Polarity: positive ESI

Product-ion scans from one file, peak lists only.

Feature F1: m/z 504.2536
DOMINANT, >33%: 120.0811	86.0608	70.0658. INTERMEDIATE, 8-33%: 129.1030	110.0717	103.0550. MINOR, <8%: 166.0876	133.0864	121.0840	91.0548	87.0545	69.0706	60.0461.

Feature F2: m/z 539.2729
DOMINANT, >33%: 72.0813	70.0658. INTERMEDIATE, 8-33%: 134.0972	89.0603. MINOR, <8%: 180.0901	143.1189	119.0737.

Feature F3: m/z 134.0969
DOMINANT, >33%: 72.0814	70.0657. INTERMEDIATE, 8-33%: 134.0970	116.0715	89.0604	84.0450	74.0609. MINOR, <8%: 119.0738.

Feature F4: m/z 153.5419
DOMINANT, >33%: 86.0971	84.9604	84.0814	72.0814	70.0657. INTERMEDIATE, 8-33%: 134.0970	129.1031	84.0450. MINOR, <8%: 143.1187	136.0768	133.0863	119.0738	116.0715	102.0558	89.0604	87.0999	74.0609.

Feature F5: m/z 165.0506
DOMINANT, >33%: 86.0972	84.9604	84.0814	72.0813	70.0657. INTERMEDIATE, 8-33%: 134.0972	129.1031	110.0716	84.0451. MINOR, <8%: 136.0770	133.0862	119.0740	116.0715	112.0852	102.0558	89.0602	87.1001	87.0543	74.0608	69.0705	60.0459	57.0710.

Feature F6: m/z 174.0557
DOMINANT, >33%: 72.0814	70.0657. INTERMEDIATE, 8-33%: 134.0970	116.0715	89.0604	84.0450	74.0609. MINOR, <8%: 143.1187	119.0738	102.1284	102.0558	71.0687.

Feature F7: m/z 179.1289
DOMINANT, >33%: 84.9604	72.0814	70.0657. INTERMEDIATE, 8-33%: 134.0970	116.0715	89.0604	84.0450	74.0609. MINOR, <8%: 143.1187	119.0738	102.1284	102.0558	71.0687.

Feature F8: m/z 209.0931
DOMINANT, >33%: 72.0813	70.0657. INTERMEDIATE, 8-33%: 134.0972	84.0451. MINOR, <8%: 143.1189	119.0740	86.0607.

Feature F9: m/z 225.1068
DOMINANT, >33%: 86.0972	84.0814	72.0813	70.0657. INTERMEDIATE, 8-33%: 134.0972	129.1031	84.0451. MINOR, <8%: 180.0906	136.0770	119.0740	116.0715	112.0852	89.0602	87.1001	74.0608	69.0705	60.0459	57.0710.

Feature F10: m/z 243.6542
DOMINANT, >33%: 129.1031	84.0814	84.0450	72.0814. INTERMEDIATE, 8-33%: 136.0768	134.0970	119.0738	57.0709. MINOR, <8%: 143.1187	73.0847	60.0458.

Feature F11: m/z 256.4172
DOMINANT, >33%: 86.0971	84.9604	84.0814	72.0814	70.0657. INTERMEDIATE, 8-33%: 129.1031	110.0718. MINOR, <8%: 143.1187	136.0768	133.0863	116.0715	102.0558	89.0604	87.0999	85.0382	74.0609	69.0704	60.0458	57.0709.

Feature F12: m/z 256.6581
DOMINANT, >33%: 86.0972	84.0814	72.0813	70.0657. INTERMEDIATE, 8-33%: 134.0972	129.1031	84.0451. MINOR, <8%: 136.0770	133.0862	119.0740	116.0715	102.0558	89.0602	87.1001	74.0608	69.0705	57.0710.

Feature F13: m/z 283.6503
DOMINANT, >33%: 84.9604	72.0814	70.0657. INTERMEDIATE, 8-33%: 134.0970	116.0715	110.0718	89.0604	84.0450. MINOR, <8%: 143.1187	119.0738	102.1284	102.0558	71.0687.

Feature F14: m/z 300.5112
DOMINANT, >33%: 84.9604	72.0813	70.0657. INTERMEDIATE, 8-33%: 134.0972	129.1031	110.0716	89.0602	84.0451. MINOR, <8%: 180.0906	143.1189	119.0740	102.1283	102.0558	88.0401	86.0607	71.0685.

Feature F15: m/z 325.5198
DOMINANT, >33%: 72.0813	70.0657. INTERMEDIATE, 8-33%: 134.0972	84.0451. MINOR, <8%: 180.0906	119.0740	102.1283	102.0558	86.0607.

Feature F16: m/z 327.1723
DOMINANT, >33%: 72.0813	70.0657. INTERMEDIATE, 8-33%: 134.0972	89.0602. MINOR, <8%: 180.0906	143.1189	119.0740	116.0715	74.0608	71.0685.

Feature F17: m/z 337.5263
DOMINANT, >33%: 72.0813	70.0657. INTERMEDIATE, 8-33%: 134.0972	89.0602	84.0451. MINOR, <8%: 180.0906	143.1189	119.0740	102.1283	102.0558	86.0607	71.0685.

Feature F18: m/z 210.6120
DOMINANT, >33%: 84.0816. INTERMEDIATE, 8-33%: 129.1030	110.0716	70.0657. MINOR, <8%: 102.1283	85.0843	72.0819.

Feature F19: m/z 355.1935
DOMINANT, >33%: 72.0814	70.0657. INTERMEDIATE, 8-33%: 136.0768	134.0970	116.0715. MINOR, <8%: 143.1187	119.0738.

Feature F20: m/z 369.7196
DOMINANT, >33%: 72.0814	70.0657. INTERMEDIATE, 8-33%: 134.0970	110.0718. MINOR, <8%: 180.0904	119.0738.

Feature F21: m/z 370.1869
DOMINANT, >33%: 86.0971	84.9604	84.0450	72.0814	70.0657. INTERMEDIATE, 8-33%: 134.0970	129.1031. MINOR, <8%: 143.1187	136.0768	133.0863	119.0738	116.0715	102.0558	89.0604	87.0999	74.0609	69.0704	60.0458	57.0709.

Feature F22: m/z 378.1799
DOMINANT, >33%: 134.0970. INTERMEDIATE, 8-33%: 85.0382. MINOR, <8%: 167.0885	90.0564	85.0843.

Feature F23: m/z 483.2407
DOMINANT, >33%: 86.0971	72.0814	70.0657. INTERMEDIATE, 8-33%: 134.0970	129.1031. MINOR, <8%: 180.0904	143.1187	136.0768	119.0738	116.0715	89.0604	87.0999	74.0609	69.0704.

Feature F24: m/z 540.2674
DOMINANT, >33%: 86.0971	72.0814	70.0657. INTERMEDIATE, 8-33%: 134.0970	129.1031. MINOR, <8%: 143.1187	119.0738	116.0715	89.0604	74.0609.

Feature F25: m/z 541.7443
DOMINANT, >33%: 84.9604	72.0814	70.0657. INTERMEDIATE, 8-33%: 134.0970	129.1031	116.0715	110.0718	89.0604	84.0450. MINOR, <8%: 143.1187	119.0738	102.1284	102.0558	88.0398	71.0687.

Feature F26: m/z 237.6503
DOMINANT, >33%: 134.0971	84.0450. INTERMEDIATE, 8-33%: 119.0738	69.0706. MINOR, <8%: 90.0558	73.0849	55.0549.

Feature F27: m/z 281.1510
DOMINANT, >33%: 129.1031	84.0815	84.0450	72.0813. INTERMEDIATE, 8-33%: 136.0768	134.0971	60.0456	57.0708. MINOR, <8%: 143.1190	141.1028	112.0846	90.0558	87.0548	73.0849.

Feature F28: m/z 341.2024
DOMINANT, >33%: 72.0813	70.0657. INTERMEDIATE, 8-33%: 136.0768	134.0971	116.0716	89.0605	74.0609. MINOR, <8%: 143.1190	119.0738	102.1286	85.0379	71.0687.

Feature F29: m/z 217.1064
DOMINANT, >33%: 84.9603	84.0816. INTERMEDIATE, 8-33%: 70.0658. MINOR, <8%: 129.1028	110.0719	89.0605	72.0819.

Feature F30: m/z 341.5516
DOMINANT, >33%: 72.0813	70.0657. INTERMEDIATE, 8-33%: 134.0971	116.0716	89.0605	84.0450	74.0609. MINOR, <8%: 143.1190	119.0738	71.0687.

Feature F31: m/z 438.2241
DOMINANT, >33%: 86.0971	84.0815	72.0813	70.0657. INTERMEDIATE, 8-33%: 129.1031	84.0450. MINOR, <8%: 143.1190	136.0768	133.0866	116.0716	112.0846	89.0605	87.1001	87.0548	69.0706	60.0456	57.0708.

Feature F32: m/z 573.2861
DOMINANT, >33%: 84.0815	84.0450	72.0813	70.0657. INTERMEDIATE, 8-33%: 136.0768	134.0971	129.1031	116.0716	89.0605	60.0456. MINOR, <8%: 143.1190	112.0846	87.0548	71.0687	69.0706	57.0708.

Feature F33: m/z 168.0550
DOMINANT, >33%: 134.0972	84.0451. INTERMEDIATE, 8-33%: 103.0549. MINOR, <8%: 166.0865	119.0738	77.0397	73.0844.

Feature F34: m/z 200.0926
DOMINANT, >33%: 86.0971	72.0813	70.0657. INTERMEDIATE, 8-33%: 89.0604	84.0451. MINOR, <8%: 136.0769	116.0717	87.1003	74.0609	69.0706	60.0456	57.0707.

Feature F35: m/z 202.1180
DOMINANT, >33%: 72.0813	70.0657. INTERMEDIATE, 8-33%: 136.0769	134.0972	116.0717	89.0604	84.0451	74.0609	60.0456. MINOR, <8%: 143.1186	56.0504.

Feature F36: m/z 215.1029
DOMINANT, >33%: 86.0971	84.0814	72.0813	70.0657. INTERMEDIATE, 8-33%: 89.0604. MINOR, <8%: 136.0769	133.0863	116.0717	87.1003	85.0376	74.0609	69.0706	60.0456	57.0707.

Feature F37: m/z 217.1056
DOMINANT, >33%: 86.0971	84.0814	72.0813	70.0657. INTERMEDIATE, 8-33%: 129.1033	89.0604	84.0451. MINOR, <8%: 136.0769	116.0717	87.1003	87.0553	74.0609	69.0706	60.0456	57.0707.

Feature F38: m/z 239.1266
DOMINANT, >33%: 86.0971	84.0814	72.0813	70.0657. INTERMEDIATE, 8-33%: 129.1033	89.0604. MINOR, <8%: 141.1034	136.0769	133.0863	116.0717	112.0826	102.0557	87.1003	87.0553	85.0376	74.0609	69.0706	60.0456	57.0707.

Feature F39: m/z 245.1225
DOMINANT, >33%: 86.0971	84.0451	72.0813	70.0657. INTERMEDIATE, 8-33%: 129.1033	89.0604. MINOR, <8%: 136.0769	134.0972	133.0863	116.0717	87.1003	74.0609	69.0706	60.0456	57.0707.

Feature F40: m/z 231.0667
DOMINANT, >33%: 102.1285. INTERMEDIATE, 8-33%: 97.9702	87.0441. MINOR, <8%: 71.0685	58.0670.

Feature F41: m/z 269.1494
DOMINANT, >33%: 72.0813	70.0657. INTERMEDIATE, 8-33%: 136.0769	134.0972	116.0717	89.0604	84.0451	60.0456. MINOR, <8%: 143.1186.

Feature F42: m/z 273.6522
DOMINANT, >33%: 72.0813	70.0657. INTERMEDIATE, 8-33%: 136.0769	134.0972	116.0717	89.0604	84.0451	74.0609. MINOR, <8%: 143.1186	71.0688.

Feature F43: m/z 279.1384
DOMINANT, >33%: 84.0451	72.0813. INTERMEDIATE, 8-33%: 136.0769	134.0972	60.0456. MINOR, <8%: 143.1186	141.1034	91.0549	90.0561	87.0553	57.0707.

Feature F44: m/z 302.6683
DOMINANT, >33%: 86.0971	84.9604	72.0813	70.0657. INTERMEDIATE, 8-33%: 89.0604	84.0451. MINOR, <8%: 136.0769	133.0863	116.0717	102.0557	87.1003	74.0609	69.0706	60.0456	57.0707.

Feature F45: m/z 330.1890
DOMINANT, >33%: 86.0971	84.0814	72.0813	70.0657. INTERMEDIATE, 8-33%: 129.1033	89.0604	84.0451. MINOR, <8%: 136.0769	134.0972	116.0717	87.1003	69.0706	60.0456	57.0707.

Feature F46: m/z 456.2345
DOMINANT, >33%: 86.0971	84.0814	72.0813	70.0657. INTERMEDIATE, 8-33%: 129.1033	89.0604	84.0451. MINOR, <8%: 136.0769	134.0972	116.0717	87.1003	87.0553	74.0609	69.0706	60.0456	57.0707.

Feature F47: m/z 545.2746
DOMINANT, >33%: 86.0971	84.0814	72.0813	70.0657. INTERMEDIATE, 8-33%: 129.1033	89.0604	84.0451. MINOR, <8%: 136.0769	134.0972	116.0717	87.1003	87.0553	74.0609	69.0706	60.0456	57.0707.

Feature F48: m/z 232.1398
DOMINANT, >33%: 84.0816. MINOR, <8%: 130.0876	85.0843	72.0819.

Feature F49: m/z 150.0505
DOMINANT, >33%: 86.0971	84.0815. INTERMEDIATE, 8-33%: 129.1032	84.0451	72.0813	60.0456. MINOR, <8%: 141.1033	136.0769	134.0974	120.0816	116.0716	113.1079	112.0801	91.0550	87.1004	87.0554	69.0706	57.0707.

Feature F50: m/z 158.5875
DOMINANT, >33%: 86.0971	84.9604	84.0815	70.0657. INTERMEDIATE, 8-33%: 129.1032	84.0451	72.0813	60.0456. MINOR, <8%: 136.0769	133.0863	120.0816	116.0716	110.0719	102.0557	89.0604	87.1004	87.0554	74.0609	69.0706	57.0707.

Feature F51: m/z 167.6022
DOMINANT, >33%: 86.0971	84.9604	84.0815	70.0657. INTERMEDIATE, 8-33%: 129.1032	84.0451	72.0813	60.0456. MINOR, <8%: 136.0769	134.0974	133.0863	116.0716	110.0719	102.0557	89.0604	87.1004	74.0609	69.0706	57.0707.

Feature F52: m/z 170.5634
DOMINANT, >33%: 86.0971	84.0816	70.0658. INTERMEDIATE, 8-33%: 84.0451	72.0813. MINOR, <8%: 136.0769	134.0975	133.0865	116.0716	89.0604	87.1005	87.0553	74.0608	69.0706	60.0456	57.0708.

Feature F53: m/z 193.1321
DOMINANT, >33%: 86.0971	84.9604	84.0816. INTERMEDIATE, 8-33%: 129.1032	120.0816. MINOR, <8%: 141.1031	133.0865	113.1080	112.0789	110.0718	91.0549	87.1005	87.0553	85.0386	69.0706	60.0456	57.0708.

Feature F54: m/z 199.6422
DOMINANT, >33%: 86.0971	84.9604	84.0815	70.0657. INTERMEDIATE, 8-33%: 129.1032	72.0813	60.0456. MINOR, <8%: 136.0769	133.0863	116.0716	112.0801	110.0719	102.0557	89.0604	87.1004	87.0554	85.0383	74.0609	69.0706	57.0707.

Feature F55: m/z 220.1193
DOMINANT, >33%: 86.0971	84.0816. INTERMEDIATE, 8-33%: 129.1032	120.0816	84.0451	72.0813. MINOR, <8%: 141.1031	136.0769	133.0865	116.0716	113.1080	112.0789	91.0549	87.0553	69.0706	60.0456	57.0708.

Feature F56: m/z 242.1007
DOMINANT, >33%: 86.0971	84.9604	84.0815	70.0657. INTERMEDIATE, 8-33%: 129.1032	72.0813	60.0456. MINOR, <8%: 141.1033	136.0769	133.0863	113.1079	112.0801	110.0719	102.0557	91.0550	89.0604	87.1004	87.0554	85.0383	74.0609	69.0706	57.0707.

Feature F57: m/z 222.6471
DOMINANT, >33%: 129.1032	84.0815. INTERMEDIATE, 8-33%: 141.1033	57.0707. MINOR, <8%: 133.0863	130.0838	113.1079	112.0801	91.0550	87.0554	70.0293.

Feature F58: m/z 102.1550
DOMINANT, >33%: 84.9604. INTERMEDIATE, 8-33%: 97.9700	89.0604. MINOR, <8%: 57.0709.

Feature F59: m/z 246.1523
DOMINANT, >33%: 84.0816. INTERMEDIATE, 8-33%: 110.0716	70.0657. MINOR, <8%: 130.0876	72.0819.

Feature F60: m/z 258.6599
DOMINANT, >33%: 86.0971	84.0816	70.0658. INTERMEDIATE, 8-33%: 129.1032	72.0813. MINOR, <8%: 141.1031	136.0769	116.0716	112.0789	89.0604	87.0553	85.0386	74.0608	60.0456	57.0708.

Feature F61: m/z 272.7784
DOMINANT, >33%: 86.0971	84.9604	84.0816	70.0658. INTERMEDIATE, 8-33%: 129.1032. MINOR, <8%: 141.1031	136.0769	133.0865	113.1080	112.0789	110.0718	102.0556	91.0549	89.0604	87.1005	87.0553	85.0386	74.0608	69.0706	60.0456	57.0708.

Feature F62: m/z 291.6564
DOMINANT, >33%: 84.0816	72.0813. INTERMEDIATE, 8-33%: 141.1031	136.0769	129.1032	113.1080	91.0549	85.0386	69.0706	60.0456	57.0708. MINOR, <8%: 133.0865	112.0789	110.0245	87.0553	85.0845.

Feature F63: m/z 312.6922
DOMINANT, >33%: 86.0971	84.0815. INTERMEDIATE, 8-33%: 129.1032	60.0456. MINOR, <8%: 141.1033	136.0769	133.0863	113.1079	112.0801	91.0550	87.1004	87.0554	85.0383	74.0609	69.0706	57.0707.
